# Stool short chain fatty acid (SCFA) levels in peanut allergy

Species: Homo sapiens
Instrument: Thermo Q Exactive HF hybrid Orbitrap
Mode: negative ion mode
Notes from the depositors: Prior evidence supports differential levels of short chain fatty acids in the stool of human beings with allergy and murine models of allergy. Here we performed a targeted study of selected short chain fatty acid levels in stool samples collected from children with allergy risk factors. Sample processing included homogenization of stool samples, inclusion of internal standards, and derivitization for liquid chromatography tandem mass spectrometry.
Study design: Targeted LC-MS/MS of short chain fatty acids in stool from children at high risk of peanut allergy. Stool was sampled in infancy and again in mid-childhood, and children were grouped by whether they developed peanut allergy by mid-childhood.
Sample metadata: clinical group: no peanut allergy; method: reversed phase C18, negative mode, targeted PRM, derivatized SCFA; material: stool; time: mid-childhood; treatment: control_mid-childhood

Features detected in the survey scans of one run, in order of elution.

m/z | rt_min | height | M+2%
189.9201 | 8.00 | 5.9e3 | -
339.1993 | 8.00 | 7.8e3 | -
256.8944 | 8.00 | 6.3e3 | -
265.9100 | 8.00 | 5.8e3 | -
319.8886 | 8.01 | 6.6e3 | -
248.0671 | 8.01 | 1.2e4 | -
214.1440 | 8.01 | 7.4e3 | -
341.1599 | 8.01 | 7.2e3 | -
285.0798 | 8.01 | 6.4e3 | -
313.8800 | 8.01 | 5.7e3 | -
344.1612 | 8.01 | 2.3e4 | -
376.1508 | 8.01 | 2.2e4 | -
365.1397 | 8.01 | 1.4e4 | -
309.1524 | 8.01 | 7.8e3 | -
297.1160 | 8.01 | 7.4e3 | -
168.0290 | 8.02 | 1.1e4 | -
160.9342 | 8.02 | 8.3e3 | -
183.9135 | 8.02 | 7.6e3 | -
229.1315 | 8.03 | 2.2e4 | -
371.1528 | 8.03 | 1.3e4 | -
345.9011 | 8.03 | 1.1e4 | -
245.1388 | 8.03 | 1.0e4 | -
335.0930 | 8.03 | 1.5e4 | -
159.1014 | 8.04 | 1.6e4 | -
150.9815 | 8.04 | 2.0e4 | -
196.9457 | 8.04 | 1.5e4 | -
401.0266 | 8.05 | 2.4e4 | -
325.9061 | 8.05 | 1.9e4 | -
208.9310 | 8.06 | 1.8e4 | -
185.0057 | 8.06 | 1.7e4 | -
356.9233 | 8.06 | 1.3e4 | -
263.0043 | 8.07 | 2.6e4 | -
263.1564 | 8.07 | 2.4e4 | -
357.1853 | 8.07 | 2.1e4 | -
362.8743 | 8.07 | 1.5e4 | -
318.9990 | 8.07 | 1.5e4 | -
181.0157 | 8.07 | 1.3e4 | -
301.1225 | 8.08 | 2.5e4 | -
361.9972 | 8.08 | 2.4e4 | -
427.9876 | 8.08 | 2.3e4 | -
215.0089 | 8.08 | 2.1e4 | -
324.8818 | 8.08 | 1.7e4 | -
339.0869 | 8.09 | 2.3e4 | -
229.1073 | 8.09 | 1.7e4 | -
208.9336 | 8.09 | 1.4e4 | -
162.9112 | 8.09 | 1.1e4 | -
317.9506 | 8.10 | 2.0e4 | -
329.1422 | 8.10 | 1.8e4 | -
376.9029 | 8.10 | 1.8e4 | -
352.8529 | 8.10 | 2.3e4 | -
222.8855 | 8.10 | 2.1e4 | -
339.1264 | 8.10 | 1.8e4 | -
180.9284 | 8.10 | 1.5e4 | -
301.9176 | 8.10 | 1.4e4 | -
181.9364 | 8.10 | 1.2e4 | -
223.0849 | 8.10 | 1.0e4 | -
273.9178 | 8.10 | 9.7e3 | -
252.9960 | 8.11 | 1.3e4 | -
379.1554 | 8.11 | 1.2e4 | -
325.9005 | 8.11 | 9.6e3 | -
241.8911 | 8.11 | 2.5e4 | -
293.8842 | 8.11 | 1.6e4 | -
316.9055 | 8.11 | 1.6e4 | -
190.9035 | 8.11 | 1.2e4 | -
209.9346 | 8.11 | 1.1e4 | -
365.8884 | 8.11 | 1.0e4 | -
243.9555 | 8.11 | 8.4e3 | -
199.9386 | 8.11 | 1.1e4 | -
242.8743 | 8.11 | 8.5e3 | -
223.9016 | 8.11 | 8.3e3 | -
186.9382 | 8.11 | 7.8e3 | -
318.8742 | 8.12 | 1.5e4 | -
359.8705 | 8.12 | 1.4e4 | -
202.9855 | 8.12 | 7.4e3 | -
209.8328 | 8.12 | 1.3e4 | -
168.0290 | 8.12 | 1.2e4 | -
200.9853 | 8.12 | 1.2e4 | -
244.9847 | 8.12 | 9.6e3 | -
248.8864 | 8.12 | 8.8e3 | -
345.9011 | 8.12 | 8.5e3 | -
411.1452 | 8.12 | 7.9e3 | -
298.8867 | 8.13 | 1.5e4 | -
309.8789 | 8.13 | 1.4e4 | -
429.8588 | 8.13 | 1.4e4 | -
241.8817 | 8.13 | 1.4e4 | -
253.9545 | 8.13 | 1.3e4 | -
247.9227 | 8.13 | 1.2e4 | -
344.1611 | 8.13 | 1.2e4 | -
165.8931 | 8.13 | 1.0e4 | -
255.8216 | 8.13 | 9.6e3 | -
271.1006 | 8.13 | 9.2e3 | -
178.8141 | 8.13 | 9.1e3 | -
299.9184 | 8.13 | 2.6e4 | -
230.8991 | 8.13 | 2.1e4 | -
375.8774 | 8.13 | 1.5e4 | -
261.8504 | 8.13 | 1.0e4 | -
352.9116 | 8.13 | 7.5e3 | -
183.9135 | 8.13 | 6.8e3 | -
201.9052 | 8.14 | 1.5e4 | -
362.1716 | 8.14 | 1.2e4 | -
292.8698 | 8.14 | 1.1e4 | -
366.8740 | 8.14 | 1.0e4 | -
292.1275 | 8.14 | 1.0e4 | -
217.1074 | 8.14 | 7.6e3 | -
168.9190 | 8.14 | 7.4e3 | -
265.1084 | 8.14 | 2.3e4 | -
216.9361 | 8.14 | 2.3e4 | -
317.0555 | 8.14 | 2.0e4 | -
182.9874 | 8.14 | 1.3e4 | -
341.1784 | 8.14 | 1.1e4 | -
307.8898 | 8.14 | 1.1e4 | -
244.8873 | 8.14 | 8.8e3 | -
444.8905 | 8.14 | 7.9e3 | -
389.8909 | 8.14 | 7.1e3 | -
458.8606 | 8.14 | 6.7e3 | -
151.0387 | 8.14 | 6.0e3 | -
249.9041 | 8.14 | 1.5e4 | -
228.1247 | 8.14 | 1.5e4 | -
277.8762 | 8.14 | 1.1e4 | -
283.9129 | 8.14 | 1.1e4 | -
299.1488 | 8.14 | 1.0e4 | -
219.9495 | 8.14 | 8.0e3 | -
154.9892 | 8.14 | 6.1e3 | -
182.8954 | 8.14 | 5.7e3 | -
433.8704 | 8.15 | 2.1e4 | -
330.8985 | 8.15 | 1.6e4 | -
364.8770 | 8.15 | 1.4e4 | -
286.9691 | 8.15 | 1.0e4 | -
188.9321 | 8.15 | 9.6e3 | -
171.9397 | 8.15 | 9.3e3 | -
292.0336 | 8.15 | 8.6e3 | -
187.0600 | 8.15 | 8.4e3 | -
215.9257 | 8.15 | 1.6e4 | -
284.9240 | 8.15 | 1.2e4 | -
162.8922 | 8.15 | 1.1e4 | -
432.8645 | 8.15 | 1.0e4 | -
210.9492 | 8.15 | 1.0e4 | -
255.0689 | 8.16 | 2.0e4 | -
160.9140 | 8.16 | 1.7e4 | -
314.9233 | 8.16 | 1.0e4 | -
316.8867 | 8.16 | 1.2e4 | -
340.1027 | 8.17 | 2.5e4 | -
323.0050 | 8.17 | 2.5e4 | -
243.1231 | 8.17 | 1.8e4 | -
282.9357 | 8.17 | 1.8e4 | -
174.9955 | 8.17 | 1.7e4 | -
395.0190 | 8.17 | 2.3e4 | -
263.1555 | 8.17 | 2.1e4 | -
318.9988 | 8.17 | 1.7e4 | -
250.8868 | 8.18 | 1.8e4 | -
325.0315 | 8.18 | 1.5e4 | -
401.0266 | 8.18 | 2.7e4 | -
436.0207 | 8.18 | 2.2e4 | -
458.1173 | 8.18 | 2.2e4 | -
246.9358 | 8.18 | 2.0e4 | -
196.9427 | 8.18 | 1.7e4 | -
357.1853 | 8.19 | 2.6e4 | -
381.1045 | 8.19 | 2.6e4 | -
263.0042 | 8.19 | 2.3e4 | -
301.1225 | 8.19 | 2.0e4 | -
379.9211 | 8.19 | 1.9e4 | -
325.0031 | 8.19 | 1.8e4 | -
250.9639 | 8.19 | 1.7e4 | -
427.9875 | 8.19 | 2.5e4 | -
176.9509 | 8.19 | 2.3e4 | -
325.9925 | 8.19 | 2.0e4 | -
361.9973 | 8.20 | 2.5e4 | -
341.1539 | 8.20 | 2.2e4 | -
463.8952 | 8.20 | 2.1e4 | -
394.8904 | 8.20 | 1.6e4 | -
190.9035 | 8.20 | 1.2e4 | -
298.9428 | 8.21 | 2.6e4 | -
311.9338 | 8.21 | 2.5e4 | -
174.9137 | 8.21 | 2.0e4 | -
471.0876 | 8.21 | 1.6e4 | -
213.0220 | 8.21 | 1.6e4 | -
427.8576 | 8.21 | 1.5e4 | -
283.1003 | 8.21 | 1.4e4 | -
331.9318 | 8.21 | 2.2e4 | -
343.9054 | 8.21 | 2.2e4 | -
235.9436 | 8.21 | 2.0e4 | -
332.9214 | 8.21 | 1.9e4 | -
459.1566 | 8.21 | 1.6e4 | -
199.0966 | 8.21 | 1.4e4 | -
486.1759 | 8.21 | 2.6e4 | -
445.1836 | 8.21 | 1.9e4 | -
335.8904 | 8.21 | 1.8e4 | -
365.8883 | 8.21 | 1.6e4 | -
481.1602 | 8.21 | 1.4e4 | -
400.9087 | 8.22 | 1.6e4 | -
156.8943 | 8.22 | 1.5e4 | -
316.8962 | 8.22 | 1.2e4 | -
318.9783 | 8.23 | 2.6e4 | -
216.9363 | 8.23 | 2.4e4 | -
150.9815 | 8.23 | 2.2e4 | -
187.9334 | 8.23 | 1.9e4 | -
229.1074 | 8.23 | 1.7e4 | -
283.9127 | 8.23 | 1.4e4 | -
314.9233 | 8.23 | 8.4e3 | -
320.9761 | 8.23 | 1.9e4 | -
162.9112 | 8.23 | 1.1e4 | -
174.9968 | 8.24 | 1.5e4 | -
228.1878 | 8.24 | 1.2e4 | -
292.9863 | 8.24 | 1.1e4 | -
377.8662 | 8.24 | 8.6e3 | -
387.8757 | 8.24 | 8.5e3 | -
185.0420 | 8.24 | 7.8e3 | -
248.8865 | 8.24 | 8.9e3 | -
164.0453 | 8.24 | 7.7e3 | -
218.9695 | 8.24 | 7.2e3 | -
310.8615 | 8.24 | 5.8e3 | -
356.9402 | 8.24 | 5.8e3 | -
299.1316 | 8.24 | 1.5e4 | -
273.9178 | 8.24 | 1.3e4 | -
171.0263 | 8.24 | 1.1e4 | -
197.0809 | 8.24 | 9.0e3 | -
228.0950 | 8.24 | 8.8e3 | -
437.8478 | 8.24 | 8.6e3 | -
411.8929 | 8.24 | 7.9e3 | -
214.1066 | 8.24 | 7.3e3 | -
190.8873 | 8.24 | 7.1e3 | -
351.9004 | 8.24 | 5.9e3 | -
156.9145 | 8.24 | 5.8e3 | -
352.8530 | 8.25 | 1.8e4 | -
265.0301 | 8.25 | 9.8e3 | -
233.9462 | 8.25 | 7.6e3 | -
214.1440 | 8.25 | 7.1e3 | -
240.9102 | 8.25 | 7.1e3 | -
237.9553 | 8.25 | 6.5e3 | -
222.0276 | 8.25 | 2.5e4 | -
215.0089 | 8.25 | 1.5e4 | -
242.8743 | 8.25 | 1.1e4 | -
219.9492 | 8.25 | 9.9e3 | -
288.9141 | 8.25 | 8.5e3 | -
216.8979 | 8.25 | 7.9e3 | -
159.9806 | 8.25 | 7.8e3 | -
353.1423 | 8.25 | 7.6e3 | -
245.1024 | 8.25 | 7.1e3 | -
183.0263 | 8.25 | 5.7e3 | -
252.9960 | 8.26 | 1.3e4 | -
250.1443 | 8.26 | 1.1e4 | -
241.1074 | 8.26 | 6.7e3 | -
219.8619 | 8.26 | 6.5e3 | -
175.0600 | 8.26 | 6.2e3 | -
247.9230 | 8.26 | 1.4e4 | -
321.9032 | 8.27 | 1.0e4 | -
179.9016 | 8.27 | 9.4e3 | -
151.0387 | 8.27 | 7.1e3 | -
223.9013 | 8.27 | 8.5e3 | -
337.8884 | 8.27 | 7.0e3 | -
426.8476 | 8.27 | 6.5e3 | -
358.1771 | 8.27 | 5.8e3 | -
445.1107 | 8.28 | 1.1e4 | -
198.9217 | 8.28 | 6.3e3 | -
229.1437 | 8.28 | 7.7e3 | -
297.1160 | 8.29 | 2.5e4 | -
236.1033 | 8.29 | 8.4e3 | -
257.0648 | 8.29 | 1.6e4 | -
314.1144 | 8.29 | 8.7e3 | -
239.0529 | 8.29 | 6.9e3 | -
168.9478 | 8.29 | 6.5e3 | -
201.0758 | 8.29 | 7.6e3 | -
280.9377 | 8.29 | 6.4e3 | -
335.0930 | 8.30 | 7.1e3 | -
271.1547 | 8.30 | 6.9e3 | -
296.1474 | 8.30 | 6.8e3 | -
245.1752 | 8.30 | 6.1e3 | -
393.0812 | 8.31 | 2.1e4 | -
301.9176 | 8.31 | 1.3e4 | -
391.0441 | 8.31 | 1.1e4 | -
162.0184 | 8.31 | 7.5e3 | -
312.9347 | 8.31 | 7.4e3 | -
321.1912 | 8.31 | 6.5e3 | -
361.0704 | 8.31 | 6.4e3 | -
216.9181 | 8.31 | 6.2e3 | -
168.0290 | 8.31 | 1.1e4 | -
313.0278 | 8.31 | 9.2e3 | -
299.0259 | 8.31 | 7.1e3 | -
432.8646 | 8.31 | 6.7e3 | -
312.8846 | 8.31 | 5.9e3 | -
369.1370 | 8.32 | 9.5e3 | -
280.0934 | 8.33 | 1.2e4 | -
248.0670 | 8.33 | 6.0e3 | -
209.9345 | 8.34 | 9.0e3 | -
225.9149 | 8.34 | 6.6e3 | -
307.8898 | 8.34 | 9.5e3 | -
420.9062 | 8.34 | 5.8e3 | -
237.8969 | 8.34 | 6.9e3 | -
329.1059 | 8.34 | 6.6e3 | -
261.0585 | 8.35 | 1.3e4 | -
411.8541 | 8.35 | 6.9e3 | -
219.8618 | 8.35 | 6.0e3 | -
424.9109 | 8.35 | 5.9e3 | -
286.9077 | 8.35 | 8.8e3 | -
212.0192 | 8.35 | 7.5e3 | -
215.1280 | 8.35 | 6.7e3 | -
215.9256 | 8.36 | 7.1e3 | -
425.1246 | 8.36 | 1.4e4 | -
180.9289 | 8.36 | 9.5e3 | -
153.8673 | 8.36 | 7.9e3 | -
210.9491 | 8.36 | 5.8e3 | -
257.1389 | 8.37 | 1.8e4 | -
224.8822 | 8.37 | 1.1e4 | -
236.9784 | 8.37 | 6.3e3 | -
267.8863 | 8.37 | 6.2e3 | -
156.0653 | 8.37 | 5.9e3 | -
183.9134 | 8.37 | 5.9e3 | -
341.1057 | 8.37 | 1.7e4 | -
325.1109 | 8.37 | 1.5e4 | -
359.1332 | 8.37 | 7.0e3 | -
412.1488 | 8.37 | 6.2e3 | -
174.9964 | 8.38 | 1.6e4 | -
242.8740 | 8.38 | 9.4e3 | -
152.9241 | 8.38 | 8.3e3 | -
297.0796 | 8.38 | 7.3e3 | -
207.9751 | 8.38 | 7.2e3 | -
190.8873 | 8.38 | 7.1e3 | -
356.9404 | 8.38 | 6.0e3 | -
358.1406 | 8.38 | 2.0e4 | -
210.0399 | 8.38 | 6.8e3 | -
173.0444 | 8.39 | 6.1e3 | -
316.1970 | 8.40 | 9.1e3 | -
235.8615 | 8.40 | 7.7e3 | -
229.0710 | 8.40 | 7.6e3 | -
352.9115 | 8.40 | 6.2e3 | -
279.9541 | 8.40 | 5.7e3 | -
241.8914 | 8.40 | 2.4e4 | -
385.9753 | 8.40 | 1.3e4 | -
420.8406 | 8.40 | 1.0e4 | -
187.8725 | 8.40 | 8.7e3 | -
295.0793 | 8.40 | 7.5e3 | -
198.9216 | 8.40 | 7.1e3 | -
216.8979 | 8.40 | 6.2e3 | -
165.9294 | 8.40 | 6.0e3 | -
259.1546 | 8.41 | 1.7e4 | -
201.0758 | 8.41 | 7.6e3 | -
385.1322 | 8.41 | 7.4e3 | -
320.8856 | 8.41 | 6.7e3 | -
327.9733 | 8.41 | 5.8e3 | -
207.0654 | 8.41 | 1.4e4 | -
221.9020 | 8.41 | 1.1e4 | -
181.9308 | 8.41 | 7.5e3 | -
189.9200 | 8.41 | 7.1e3 | -
425.1612 | 8.41 | 6.0e3 | -
225.9149 | 8.41 | 5.8e3 | -
285.1339 | 8.41 | 5.7e3 | -
356.9401 | 8.42 | 6.4e3 | -
312.8845 | 8.42 | 6.3e3 | -
186.1125 | 8.42 | 6.2e3 | -
364.8772 | 8.42 | 1.2e4 | -
199.9386 | 8.42 | 9.4e3 | -
265.9100 | 8.42 | 6.9e3 | -
203.0553 | 8.42 | 6.2e3 | -
290.9027 | 8.43 | 1.0e4 | -
392.8691 | 8.43 | 8.3e3 | -
245.1598 | 8.43 | 7.1e3 | -
338.0989 | 8.43 | 1.0e4 | -
156.9145 | 8.43 | 7.4e3 | -
297.1337 | 8.43 | 6.0e3 | -
318.9515 | 8.43 | 5.9e3 | -
280.9376 | 8.43 | 5.9e3 | -
417.1160 | 8.44 | 9.5e3 | -
168.9478 | 8.44 | 6.4e3 | -
314.1144 | 8.44 | 6.1e3 | -
234.1573 | 8.44 | 5.8e3 | -
238.0462 | 8.44 | 7.6e3 | -
371.1164 | 8.44 | 6.8e3 | -
335.0930 | 8.44 | 6.5e3 | -
430.9275 | 8.44 | 6.4e3 | -
353.1422 | 8.45 | 1.7e4 | -
177.9045 | 8.45 | 6.8e3 | -
464.8777 | 8.45 | 6.4e3 | -
154.9892 | 8.45 | 6.1e3 | -
209.0116 | 8.45 | 5.9e3 | -
297.9001 | 8.45 | 1.3e4 | -
479.1326 | 8.45 | 9.7e3 | -
174.0009 | 8.46 | 9.4e3 | -
391.1758 | 8.46 | 7.8e3 | -
202.9599 | 8.46 | 6.3e3 | -
259.9088 | 8.46 | 8.2e3 | -
401.1164 | 8.46 | 7.8e3 | -
398.8857 | 8.46 | 6.3e3 | -
377.8663 | 8.46 | 6.0e3 | -
330.1457 | 8.46 | 5.9e3 | -
237.9553 | 8.47 | 6.6e3 | -
345.1701 | 8.47 | 9.0e3 | -
224.9120 | 8.47 | 8.2e3 | -
496.1720 | 8.47 | 6.8e3 | -
295.8811 | 8.47 | 6.7e3 | -
426.8475 | 8.47 | 6.5e3 | -
274.9597 | 8.47 | 5.9e3 | -
329.8378 | 8.47 | 5.8e3 | -
450.1663 | 8.47 | 2.6e4 | -
299.1316 | 8.47 | 9.5e3 | -
336.0751 | 8.48 | 1.9e4 | -
368.0857 | 8.48 | 7.0e3 | -
249.9340 | 8.48 | 7.0e3 | -
200.9971 | 8.48 | 6.7e3 | -
309.8790 | 8.49 | 1.4e4 | -
432.8645 | 8.49 | 8.7e3 | -
